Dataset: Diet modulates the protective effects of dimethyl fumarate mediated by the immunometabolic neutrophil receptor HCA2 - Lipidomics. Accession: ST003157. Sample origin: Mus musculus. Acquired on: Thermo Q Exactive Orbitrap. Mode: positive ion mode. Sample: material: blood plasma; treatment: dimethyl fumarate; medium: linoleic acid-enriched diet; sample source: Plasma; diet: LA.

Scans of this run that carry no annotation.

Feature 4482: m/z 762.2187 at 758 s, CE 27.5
86.0966 3
184.0740 100

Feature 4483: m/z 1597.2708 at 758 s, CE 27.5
146.9821 39
184.0738 100
601.5181 13
602.5212 7
651.5325 29
652.5359 22
725.5108 9
775.5211 10
776.5311 8
784.5804 13

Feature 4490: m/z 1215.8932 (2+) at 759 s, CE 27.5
601.5192 24
624.5710 26
651.5343 100
652.5418 41
748.5618 24
775.5303 50
776.5225 25
784.5822 27
834.6039 58
835.6018 27

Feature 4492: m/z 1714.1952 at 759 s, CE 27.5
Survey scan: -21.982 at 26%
146.9813 44
590.5447 31
604.7778 31
651.5372 100
652.5410 38
684.2617 29
775.5330 55
834.6052 56
869.6448 31
1168.6526 33

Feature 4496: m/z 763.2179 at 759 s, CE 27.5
86.0966 3
184.0740 100
185.0774 6

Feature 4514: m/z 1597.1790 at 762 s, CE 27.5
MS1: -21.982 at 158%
146.9821 91
184.0739 100
601.5192 24
624.5713 32
625.5784 27
627.5329 27
651.5342 60
652.5350 31
748.5644 28
749.5729 23

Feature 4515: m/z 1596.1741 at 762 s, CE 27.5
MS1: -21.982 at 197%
146.9822 100
601.5176 53
624.5706 79
625.5790 39
627.5352 38
651.5333 100
748.5641 72
775.5236 44
784.5767 36
807.6402 34

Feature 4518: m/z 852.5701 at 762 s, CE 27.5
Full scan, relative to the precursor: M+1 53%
86.0967 34
91.9491 18
91.9553 12
146.9822 91
184.0738 100
185.0775 8
579.5359 31
601.5190 43
725.5134 26
784.5786 22

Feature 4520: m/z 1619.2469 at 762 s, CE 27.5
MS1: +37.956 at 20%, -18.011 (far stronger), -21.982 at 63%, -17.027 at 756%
146.9817 62
184.0733 49
214.3627 18
598.5539 28
624.5740 100
651.5391 46
740.1707 24
748.5642 81
807.6353 26
1475.4047 27

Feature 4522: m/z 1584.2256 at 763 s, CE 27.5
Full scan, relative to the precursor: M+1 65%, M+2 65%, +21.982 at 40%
146.9822 48
184.0739 100
598.5564 13
601.5207 12
605.5590 10
627.5322 29
628.5355 10
722.5477 18
751.5316 16
810.6036 18

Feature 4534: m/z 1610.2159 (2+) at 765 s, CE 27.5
605.5561 31
627.5342 85
651.5350 32
748.5674 13
751.5251 86
752.5328 13
775.5314 27
810.5983 100
811.6054 21
834.6028 25

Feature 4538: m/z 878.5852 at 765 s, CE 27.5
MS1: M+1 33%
86.0967 28
91.9523 23
146.9822 100
184.0740 6
485.9362 3
584.1293 3
605.5514 29
627.5345 67
751.5278 32
810.5983 27

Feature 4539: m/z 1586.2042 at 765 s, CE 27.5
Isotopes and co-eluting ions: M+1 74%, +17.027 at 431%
146.9823 70
184.0738 100
601.5192 16
605.5543 21
627.5341 65
628.5389 26
751.5276 43
752.5316 17
810.5993 42
811.6052 19

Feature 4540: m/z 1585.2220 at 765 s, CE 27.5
146.9823 51
184.0739 100
598.5558 12
601.5225 14
605.5549 17
627.5347 54
628.5398 14
751.5279 33
752.5328 12
810.5993 35

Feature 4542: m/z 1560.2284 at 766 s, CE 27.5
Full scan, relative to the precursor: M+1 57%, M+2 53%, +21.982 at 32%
184.0739 100
644.1088 3
788.6188 3
872.9420 3

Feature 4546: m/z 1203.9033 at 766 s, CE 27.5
86.0966 35
91.9499 19
91.9548 10
146.9821 100
605.5497 21
624.5743 14
627.5349 68
628.5282 10
751.5181 39
810.5911 34

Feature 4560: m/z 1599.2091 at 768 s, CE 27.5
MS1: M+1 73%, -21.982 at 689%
146.9822 89
184.0739 31
605.5521 38
606.5557 18
627.5341 100
628.5372 53
751.5273 64
752.5303 34
810.6004 60
811.6031 33

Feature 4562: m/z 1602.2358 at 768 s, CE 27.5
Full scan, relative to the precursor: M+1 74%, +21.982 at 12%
184.0740 100
185.0774 4

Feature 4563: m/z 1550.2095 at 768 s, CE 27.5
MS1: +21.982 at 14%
125.0002 3
184.0740 100
185.0773 6

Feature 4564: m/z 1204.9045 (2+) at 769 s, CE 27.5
198.0892 3
467.2530 6
605.5518 31
606.5537 9
627.5340 100
628.5376 26
751.5273 70
752.5309 24
810.6006 90
811.6043 36

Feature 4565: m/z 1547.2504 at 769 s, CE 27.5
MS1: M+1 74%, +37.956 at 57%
124.9998 3
184.0739 100
788.6283 3

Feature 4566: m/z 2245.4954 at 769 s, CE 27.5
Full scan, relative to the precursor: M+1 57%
184.0740 100
788.6264 6

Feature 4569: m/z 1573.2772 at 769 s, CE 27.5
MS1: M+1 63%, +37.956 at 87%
146.9823 12
184.0739 100
601.5219 5
627.5353 5
725.5065 3
751.5280 5
752.5308 3
784.5877 3
810.5992 4
811.6041 3

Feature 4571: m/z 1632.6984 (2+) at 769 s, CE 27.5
605.5555 18
627.5328 66
628.5396 15
751.5283 56
752.5364 13
810.6014 100
811.6005 20
960.3814 11
1853.0508 13
2294.4131 13

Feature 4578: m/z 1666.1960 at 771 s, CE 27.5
146.9819 52
400.6793 28
500.9660 26
507.1114 26
627.5337 92
751.5313 100
810.6050 95
1071.4366 38
1243.9447 38
1339.9415 36

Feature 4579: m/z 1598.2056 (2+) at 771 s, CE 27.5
605.5521 21
627.5343 67
751.5273 65
810.6008 100
811.6007 3

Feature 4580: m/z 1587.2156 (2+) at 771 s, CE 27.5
504.3459 19
605.5530 20
627.5342 64
628.5385 28
751.5271 60
752.5300 25
788.6197 41
789.6217 18
810.6005 100
811.6024 44

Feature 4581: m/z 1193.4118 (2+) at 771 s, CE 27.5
184.0739 100
507.4314 4
605.5530 9
627.5343 24
628.5349 5
751.5261 19
752.5326 7
788.6180 10
810.5988 22
811.6085 7

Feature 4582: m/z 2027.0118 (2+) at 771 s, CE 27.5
605.5531 14
606.5564 5
627.5342 40
628.5384 13
751.5268 60
752.5296 15
810.6006 100
811.6064 28
1598.2457 11
1599.1995 6

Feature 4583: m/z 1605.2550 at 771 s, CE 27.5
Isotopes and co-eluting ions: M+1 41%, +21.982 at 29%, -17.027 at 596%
124.9996 4
184.0739 100
185.0776 15
198.0893 6
504.3459 9
505.3547 5
506.3653 5
